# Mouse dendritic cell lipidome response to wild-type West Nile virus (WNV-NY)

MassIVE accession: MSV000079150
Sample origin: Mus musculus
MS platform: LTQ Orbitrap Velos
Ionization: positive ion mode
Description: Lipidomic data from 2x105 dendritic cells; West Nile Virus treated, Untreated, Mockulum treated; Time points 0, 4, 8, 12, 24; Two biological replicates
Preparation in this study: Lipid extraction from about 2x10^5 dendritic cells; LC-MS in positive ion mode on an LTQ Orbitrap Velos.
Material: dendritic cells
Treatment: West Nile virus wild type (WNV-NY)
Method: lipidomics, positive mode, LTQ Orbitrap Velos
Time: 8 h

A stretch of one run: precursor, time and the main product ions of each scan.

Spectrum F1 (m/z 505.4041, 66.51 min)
Strong [>20%]: m/z 455.4456, 487.5085, 488.3356
Weak [<20%]: m/z 349.4058, 369.2610, 450.2513, 469.5225, 474.1978, 477.4795, 489.2850

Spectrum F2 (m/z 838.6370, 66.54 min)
Strong [>20%]: m/z 184.0145, 791.6970
Weak [<20%]: m/z 185.1503, 644.3993, 653.6694, 761.6111, 778.7096, 779.6520, 820.8385, 821.8295

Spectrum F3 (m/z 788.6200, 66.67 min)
Strong [>20%]: m/z 184.0077
Weak [<20%]: m/z 185.0125, 186.0244, 342.3938, 343.4053, 508.0084, 603.5592, 732.2860, 770.6937, 771.7057

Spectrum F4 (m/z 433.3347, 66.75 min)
Strong [>20%]: m/z 127.1329, 141.0812, 275.1749, 289.0859, 293.2458, 307.2679, 320.9171, 322.9510, 377.0394, 415.5024

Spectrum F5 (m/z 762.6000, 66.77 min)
Strong [>20%]: m/z 183.9908
Weak [<20%]: m/z 184.9977, 185.9637, 505.2217, 577.6226, 621.5348, 744.5955, 745.7556

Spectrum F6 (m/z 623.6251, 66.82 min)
Strong [>20%]: m/z 417.1240, 565.5753, 567.2671
Weak [<20%]: m/z 335.1851, 337.2310, 361.1039, 510.1876, 511.1976, 566.3035, 605.5905

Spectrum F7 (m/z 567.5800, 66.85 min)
Strong [>20%]: m/z 281.2869, 282.2813, 283.2638, 300.2798, 309.3376, 310.3141, 311.2909, 328.3368, 329.3125, 549.6185

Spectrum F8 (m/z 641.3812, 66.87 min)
Strong [>20%]: m/z 195.0151, 283.2562, 311.3268, 585.3787, 596.5533, 622.7138, 623.7675, 624.5984
Weak [<20%]: m/z 312.2686, 466.4809

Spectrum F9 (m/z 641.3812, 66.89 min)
Strong [>20%]: m/z 195.0402, 283.2964, 284.2507, 311.2576, 312.3295, 622.5891, 623.6036, 624.5912
Weak [<20%]: m/z 438.4362, 596.6746

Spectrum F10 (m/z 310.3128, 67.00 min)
Strong [>20%]: m/z 275.2597, 293.3156
Weak [<20%]: m/z 198.0918, 219.2775, 226.1151, 252.2796, 269.0304

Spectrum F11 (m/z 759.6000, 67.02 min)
Strong [>20%]: m/z 184.0746, 195.0374
Weak [<20%]: m/z 116.9688, 185.0781, 299.0630, 314.3072

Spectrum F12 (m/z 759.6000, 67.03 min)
Strong [>20%]: m/z 184.0267, 194.9835, 565.5485
Weak [<20%]: m/z 280.9952, 282.0466, 430.1811, 503.3516, 504.2408, 505.0939, 741.6782

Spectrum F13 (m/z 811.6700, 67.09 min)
Strong [>20%]: m/z 184.0012, 752.5466, 793.6709
Weak [<20%]: m/z 185.0410, 627.5272, 628.5450, 670.6396, 751.5449, 753.6389, 794.7041

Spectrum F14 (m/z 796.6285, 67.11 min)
Strong [>20%]: m/z 184.0111, 655.6441, 737.5894
Weak [<20%]: m/z 184.9289, 523.5806, 613.6057, 736.6139, 763.6406, 778.7747, 779.7134

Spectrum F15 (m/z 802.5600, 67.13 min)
Strong [>20%]: m/z 184.0748
Weak [<20%]: m/z 120.9667, 164.0098, 185.0783, 186.0789, 749.4725, 759.5359, 767.4833

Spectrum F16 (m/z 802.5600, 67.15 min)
Strong [>20%]: m/z 184.0658, 219.1126, 220.1366, 749.4893, 759.5608, 767.4452, 785.2365
Weak [<20%]: m/z 185.0438, 661.6979, 783.9293

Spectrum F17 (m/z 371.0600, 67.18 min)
Strong [>20%]: m/z 195.0376
Weak [<20%]: m/z 116.9689, 118.9846, 159.0162, 252.9571, 268.9519, 310.9991, 329.0097, 353.0466, 371.0571

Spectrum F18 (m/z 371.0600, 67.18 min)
Strong [>20%]: m/z 195.0686, 329.0499
Weak [<20%]: m/z 129.0590, 147.0603, 237.0905, 259.2184, 295.0128, 310.9849, 353.0962, 355.0983

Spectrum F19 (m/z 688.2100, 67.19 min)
Strong [>20%]: m/z 149.0459, 343.0179, 357.0699, 359.0342, 360.0309, 361.0287, 362.0289, 363.0270, 431.0904, 433.0875

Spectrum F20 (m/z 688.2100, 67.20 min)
Strong [>20%]: m/z 430.0973, 431.1119, 432.0504, 433.0534
Weak [<20%]: m/z 343.0101, 344.0281, 357.0482, 358.1288, 359.1422, 429.0901

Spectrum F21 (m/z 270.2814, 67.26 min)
Strong [>20%]: m/z 158.1150, 252.2215
Weak [<20%]: m/z 144.1415, 195.1364, 199.1867, 210.1569, 212.1374, 224.2628, 238.2850, 253.2000

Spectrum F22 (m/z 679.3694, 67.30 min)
Strong [>20%]: m/z 660.9833, 661.7154, 662.4690
Weak [<20%]: m/z 241.2201, 341.2223, 371.2943, 437.4698, 551.4370, 623.5740, 652.2714

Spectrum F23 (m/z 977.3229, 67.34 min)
Strong [>20%]: m/z 641.6184, 697.6311, 724.5165, 826.7892, 863.5753, 917.8053, 919.8818, 920.8263, 958.9586, 961.0529

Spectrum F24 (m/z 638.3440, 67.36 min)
Strong [>20%]: m/z 283.2654, 311.2967, 337.0258, 338.0292, 393.0891, 394.0929, 526.1869, 582.2505
Weak [<20%]: m/z 525.1840, 581.2470

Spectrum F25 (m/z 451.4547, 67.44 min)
Strong [>20%]: m/z 397.4179
Weak [<20%]: m/z 359.3719, 361.4043, 377.4011, 379.4211, 398.2527, 433.4514

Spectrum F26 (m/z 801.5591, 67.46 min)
Strong [>20%]: m/z 184.0811, 219.1224, 784.6143
Weak [<20%]: m/z 203.1382, 660.7927, 677.6023, 728.5923, 765.8206, 782.8243, 783.8160

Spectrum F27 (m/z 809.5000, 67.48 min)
Strong [>20%]: m/z 184.0207, 417.4713, 435.4647, 749.5725, 750.6526
Weak [<20%]: m/z 340.0468, 668.6488, 791.1425, 791.9194, 792.5961

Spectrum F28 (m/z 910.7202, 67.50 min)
Strong [>20%]: m/z 306.0703, 626.3469, 808.8048, 815.5864, 847.6700, 850.6477, 851.6763, 892.8275, 893.7726
Weak [<20%]: m/z 658.3963

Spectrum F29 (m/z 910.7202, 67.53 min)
Strong [>20%]: m/z 609.7025, 626.5732, 721.6541, 733.5709, 735.7976, 847.7716, 850.7290, 867.0448, 892.9265, 893.8589

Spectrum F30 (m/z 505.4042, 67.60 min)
Strong [>20%]: m/z 450.1372, 455.5502, 487.5042, 488.4065
Weak [<20%]: m/z 217.1640, 235.2146, 253.2529, 418.0743, 469.5745, 474.3581

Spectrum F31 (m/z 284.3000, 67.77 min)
Strong [>20%]: m/z 158.1496, 249.2790, 266.3197, 267.2314
Weak [<20%]: m/z 123.0988, 127.1455, 170.1325, 200.2012, 223.0044, 256.3161

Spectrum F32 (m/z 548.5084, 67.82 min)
Strong [>20%]: m/z 282.2692, 475.3832, 530.5233, 531.4872
Weak [<20%]: m/z 284.3213, 419.4769, 473.9046

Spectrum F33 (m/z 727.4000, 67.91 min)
Strong [>20%]: m/z 342.0762, 351.3536, 353.3902, 709.4926, 710.3979
Weak [<20%]: m/z 340.1044, 341.2293, 453.5287, 481.4578, 711.3125

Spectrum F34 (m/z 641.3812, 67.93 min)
Strong [>20%]: m/z 195.0557, 269.2651, 283.2725, 297.2314, 412.3528, 623.7593, 624.5948
Weak [<20%]: m/z 389.4162, 585.4031, 622.7271

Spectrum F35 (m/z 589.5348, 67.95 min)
Strong [>20%]: m/z 571.6351
Weak [<20%]: m/z 195.1871, 305.3223, 339.3399, 517.6161, 529.4863, 531.5704, 539.8018, 557.6115, 572.6893

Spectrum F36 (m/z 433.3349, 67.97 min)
Strong [>20%]: m/z 85.1081, 127.0162, 141.0936, 275.0566, 289.1216, 293.1724, 307.1821, 320.9836, 377.1552, 415.3736

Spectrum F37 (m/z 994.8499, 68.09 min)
Strong [>20%]: m/z 397.4017, 497.5269, 539.6182, 552.3754, 904.6593, 965.2588, 976.9154, 977.7914, 980.8767, 986.4091

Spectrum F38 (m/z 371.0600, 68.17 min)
Strong [>20%]: m/z 195.0376
Weak [<20%]: m/z 116.9689, 118.9846, 159.0162, 192.8991, 268.9518, 310.9989, 329.0096, 353.0465, 371.0569

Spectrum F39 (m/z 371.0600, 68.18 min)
Strong [>20%]: m/z 195.0426, 329.0327
Weak [<20%]: m/z 129.0890, 259.1830, 269.0235, 295.0184, 310.9836, 313.0238, 353.0247, 355.0437

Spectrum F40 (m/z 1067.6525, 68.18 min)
Strong [>20%]: m/z 843.3999, 899.4629, 955.5262, 1011.5882
Weak [<20%]: m/z 787.3369, 956.5240, 1067.6547

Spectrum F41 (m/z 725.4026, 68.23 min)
Strong [>20%]: m/z 333.3809, 340.0631, 351.3922, 707.6311, 708.5684
Weak [<20%]: m/z 325.3988, 364.2847, 666.5637, 690.4811, 706.2922

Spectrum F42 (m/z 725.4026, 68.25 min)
Strong [>20%]: m/z 333.3903, 339.9683, 351.3316, 707.1306, 708.2946
Weak [<20%]: m/z 325.2899, 364.3679, 440.4354, 441.7202, 666.5856

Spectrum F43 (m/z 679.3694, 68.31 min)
Strong [>20%]: m/z 623.3128, 661.6185, 662.5775
Weak [<20%]: m/z 271.0032, 397.3120, 437.3753, 507.6619, 607.6285, 621.5109, 644.4964

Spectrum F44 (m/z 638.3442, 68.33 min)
Strong [>20%]: m/z 526.1865, 582.2496
Weak [<20%]: m/z 283.2653, 311.2965, 337.0254, 338.0302, 393.0901, 394.0927, 525.1823, 581.2452

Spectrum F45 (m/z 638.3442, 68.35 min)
Strong [>20%]: m/z 582.2916, 621.2142
Weak [<20%]: m/z 283.2502, 311.3438, 526.1247, 581.2772, 583.2570, 593.7548, 619.8077

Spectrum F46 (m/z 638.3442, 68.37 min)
Strong [>20%]: m/z 582.3034
Weak [<20%]: m/z 283.3091, 311.2750, 526.2455, 581.2552, 583.2373, 593.7344, 603.7258, 620.6378, 621.4455

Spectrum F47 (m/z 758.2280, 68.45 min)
Strong [>20%]: m/z 149.0461, 184.0749, 221.0861, 225.0446, 281.0535, 299.0642, 341.0207, 355.0728, 359.0312, 415.0403

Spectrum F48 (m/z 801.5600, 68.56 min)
Strong [>20%]: m/z 219.1166, 784.5541
Weak [<20%]: m/z 184.0236, 185.1238, 203.1126, 504.3072, 660.7239, 728.4381, 782.9257, 783.8815

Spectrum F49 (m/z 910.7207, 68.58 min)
Strong [>20%]: m/z 283.0642, 437.4566, 474.8866, 651.8439, 847.7970, 854.6803, 892.9796, 894.0293
Weak [<20%]: m/z 650.7617, 789.5991

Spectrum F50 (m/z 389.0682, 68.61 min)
Strong [>20%]: m/z 95.0864, 109.1024, 123.1174, 132.9548, 184.7967, 195.0370, 210.1093, 295.9409, 312.0852, 320.9716

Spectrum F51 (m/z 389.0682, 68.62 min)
Strong [>20%]: m/z 371.2410, 372.3015
Weak [<20%]: m/z 143.1404, 181.0034, 279.2564, 291.3021, 301.2081, 332.0610, 333.1688, 370.2550

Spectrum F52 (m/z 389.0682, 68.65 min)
Strong [>20%]: m/z 370.6687, 371.2832, 372.2383
Weak [<20%]: m/z 137.0425, 149.1120, 151.1772, 277.1349, 329.3117, 333.0895, 353.3174

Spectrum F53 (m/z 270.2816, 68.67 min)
Strong [>20%]: m/z 158.1463
Weak [<20%]: m/z 144.0021, 210.2079, 211.2098, 213.1097, 228.1779, 234.2245, 242.1512, 252.1899, 253.1956

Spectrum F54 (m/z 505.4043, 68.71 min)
Strong [>20%]: m/z 95.0865, 108.0449, 109.1021, 111.1188, 123.1173, 134.0584, 373.2671, 374.3349, 378.2843, 442.8428

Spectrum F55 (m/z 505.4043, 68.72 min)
Strong [>20%]: m/z 487.4693, 488.3304
Weak [<20%]: m/z 111.0405, 267.3346, 293.3092, 407.4952, 421.3429, 456.5271, 477.5481, 489.2418

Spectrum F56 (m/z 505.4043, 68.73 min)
Strong [>20%]: m/z 487.5361, 488.4327
Weak [<20%]: m/z 283.1306, 385.6597, 413.1830, 430.2723, 431.4053, 445.5132, 448.9321, 455.5450

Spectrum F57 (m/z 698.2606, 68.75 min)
Strong [>20%]: m/z 149.0459, 167.0567, 221.0860, 225.0445, 239.0967, 281.0532, 295.1053, 299.0638, 369.1245
Weak [<20%]: m/z 355.0727

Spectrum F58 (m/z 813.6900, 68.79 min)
Strong [>20%]: m/z 184.0030, 795.7676

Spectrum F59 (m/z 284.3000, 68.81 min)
Strong [>20%]: m/z 158.1437, 249.3091, 266.3193, 267.3096
Weak [<20%]: m/z 88.1127, 164.1868, 166.1519, 178.2085, 186.2219, 252.2080

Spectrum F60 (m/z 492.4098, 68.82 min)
Strong [>20%]: m/z 95.0863, 195.0407, 228.2329, 256.9257, 283.8900, 306.9906, 368.1885, 391.3954
